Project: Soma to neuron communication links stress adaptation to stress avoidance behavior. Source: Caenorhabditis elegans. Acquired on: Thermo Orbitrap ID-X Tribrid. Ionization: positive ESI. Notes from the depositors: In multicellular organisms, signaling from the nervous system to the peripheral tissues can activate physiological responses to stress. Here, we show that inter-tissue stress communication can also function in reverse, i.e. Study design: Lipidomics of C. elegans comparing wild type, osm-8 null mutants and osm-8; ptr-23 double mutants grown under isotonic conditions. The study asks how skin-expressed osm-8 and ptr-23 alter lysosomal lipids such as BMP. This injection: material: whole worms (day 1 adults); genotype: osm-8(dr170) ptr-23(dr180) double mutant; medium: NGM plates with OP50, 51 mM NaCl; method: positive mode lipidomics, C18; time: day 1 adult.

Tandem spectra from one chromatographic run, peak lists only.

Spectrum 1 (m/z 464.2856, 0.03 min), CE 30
99.0444 (100.0) 102.1277 (63.6)
144.1161 (75.5) 205.1762 (61.9)
455.8047 (78.9)

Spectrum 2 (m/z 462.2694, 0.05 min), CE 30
88.1121 (100.0) 99.0440 (59.7)
102.1279 (83.4) 107.6775 (54.3)
168.2485 (57.6) 328.5528 (58.9)

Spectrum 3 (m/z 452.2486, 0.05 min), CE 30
61.8290 (99.8) 94.9229 (99.2)
121.3140 (100.0)

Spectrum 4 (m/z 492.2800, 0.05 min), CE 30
59.0603 (59.8) 88.1119 (100.0)
104.8934 (54.8) 419.3279 (55.9)

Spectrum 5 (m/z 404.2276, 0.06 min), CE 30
60.0145 (34.5) 88.1122 (100.0)
97.0644 (38.6) 99.0436 (38.6)
123.0805 (43.1) 152.0770 (34.7)
345.1123 (40.7)

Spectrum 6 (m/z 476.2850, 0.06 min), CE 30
83.9215 (61.3) 88.1116 (83.9)
91.1106 (58.4) 99.0438 (100.0)
152.1110 (76.6) 307.7308 (67.8)
318.3333 (60.4) 333.9266 (69.9)

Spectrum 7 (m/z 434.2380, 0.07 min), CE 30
74.0964 (62.0) 88.1118 (100.0)
97.0643 (51.9) 113.0595 (49.4)
123.0810 (51.6) 135.0784 (41.3)
169.0877 (42.8) 226.8295 (42.4)
342.7834 (42.8) 432.7360 (44.3)

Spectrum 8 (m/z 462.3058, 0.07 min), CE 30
88.1121 (100.0) 97.0644 (40.7)
102.1275 (60.7) 312.1826 (34.8)
358.7210 (35.5) 423.2950 (32.9)

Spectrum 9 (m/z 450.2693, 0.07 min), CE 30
88.1121 (100.0) 97.0645 (51.8)
99.0438 (66.8) 100.9804 (36.5)
123.0808 (56.2) 145.0330 (40.7)

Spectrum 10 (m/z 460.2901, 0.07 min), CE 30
73.0640 (35.5) 88.1121 (100.0)
112.1110 (42.0) 123.0812 (45.0)
241.1786 (38.6) 416.7254 (36.8)
434.9354 (33.8)

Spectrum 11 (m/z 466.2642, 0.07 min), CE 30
88.1121 (100.0) 197.1894 (86.2)
325.8067 (94.7) 359.7208 (81.1)
365.6658 (81.2)

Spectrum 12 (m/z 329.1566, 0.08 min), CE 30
97.0635 (62.7) 102.1063 (77.3)
135.8910 (66.0) 329.1532 (100.0)

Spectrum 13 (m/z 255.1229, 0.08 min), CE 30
51.0462 (72.7) 97.0647 (71.9)
111.0437 (99.4) 121.1008 (90.7)
139.1116 (76.5) 167.1066 (98.7)
191.1069 (99.6) 219.1025 (74.7)
237.1836 (81.5) 255.1202 (100.0)

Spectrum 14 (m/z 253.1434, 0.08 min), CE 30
115.0755 (59.4) 118.1520 (55.3)
123.0809 (100.0) 129.0377 (63.1)
137.0968 (59.3) 151.8587 (57.0)
195.1011 (66.3) 197.2376 (57.8)

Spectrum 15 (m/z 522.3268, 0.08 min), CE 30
97.0648 (94.8) 99.0443 (100.0)
337.3191 (67.9) 354.3835 (77.0)
464.8250 (78.3) 496.2627 (78.4)

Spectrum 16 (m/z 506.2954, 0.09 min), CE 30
55.0628 (36.1) 73.9992 (37.5)
88.1119 (100.0) 99.0442 (53.4)
174.1133 (38.4) 377.4469 (40.6)

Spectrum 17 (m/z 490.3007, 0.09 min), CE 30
88.1117 (100.0) 112.0920 (26.3)
375.0269 (23.3) 462.7006 (24.1)

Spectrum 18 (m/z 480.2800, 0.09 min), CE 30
59.9376 (95.9) 66.0922 (88.9)
154.0945 (100.0) 447.6831 (92.0)

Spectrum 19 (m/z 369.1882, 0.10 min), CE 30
122.0794 (80.6) 123.0817 (75.6)
337.1682 (100.0) 350.0138 (79.3)

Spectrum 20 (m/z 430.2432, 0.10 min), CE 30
79.3062 (31.0) 88.1122 (100.0)
95.9530 (27.0) 155.4431 (30.2)
271.0321 (29.6)

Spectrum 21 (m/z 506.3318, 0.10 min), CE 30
88.1120 (100.0) 99.0439 (36.0)
110.9435 (31.3) 189.9940 (36.3)
455.1259 (33.1)

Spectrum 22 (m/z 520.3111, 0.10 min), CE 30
62.0588 (42.0) 62.9181 (46.6)
88.1120 (100.0) 97.0651 (59.6)
268.2730 (45.9)

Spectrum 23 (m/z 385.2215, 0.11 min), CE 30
69.0623 (43.9) 88.1120 (53.5)
97.0643 (57.0) 109.0647 (50.8)
109.1010 (50.2) 123.0412 (100.0)
137.0585 (46.2) 207.8588 (42.7)

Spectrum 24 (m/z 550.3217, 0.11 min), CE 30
88.1126 (56.8) 97.0646 (100.0)
99.0439 (76.9) 435.3958 (61.0)
533.2469 (70.8) 533.6939 (62.7)

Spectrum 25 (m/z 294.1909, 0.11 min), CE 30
57.6829 (88.1) 59.7424 (93.0)
82.4280 (100.0) 172.0823 (89.2)
221.1143 (95.5) 290.8467 (87.0)

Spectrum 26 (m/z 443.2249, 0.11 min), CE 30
71.0739 (95.5) 144.0999 (83.6)
151.1982 (78.0) 163.8257 (100.0)
347.9840 (89.7)

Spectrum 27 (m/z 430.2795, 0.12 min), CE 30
88.1119 (100.0) 102.1274 (49.9)
114.0766 (38.7) 195.1108 (39.1)
290.2634 (40.3)

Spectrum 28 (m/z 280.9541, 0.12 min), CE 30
104.9920 (100.0)

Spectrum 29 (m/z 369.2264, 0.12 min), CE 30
57.7813 (92.5) 65.4699 (90.0)
130.7220 (100.0) 132.8543 (83.7)
198.9768 (87.7) 321.5219 (95.9)

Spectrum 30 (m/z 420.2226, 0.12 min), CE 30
63.8344 (54.2) 73.8692 (57.2)
77.8617 (58.5) 97.0650 (100.0)
99.0445 (93.7) 113.3529 (55.2)
161.4217 (55.1)
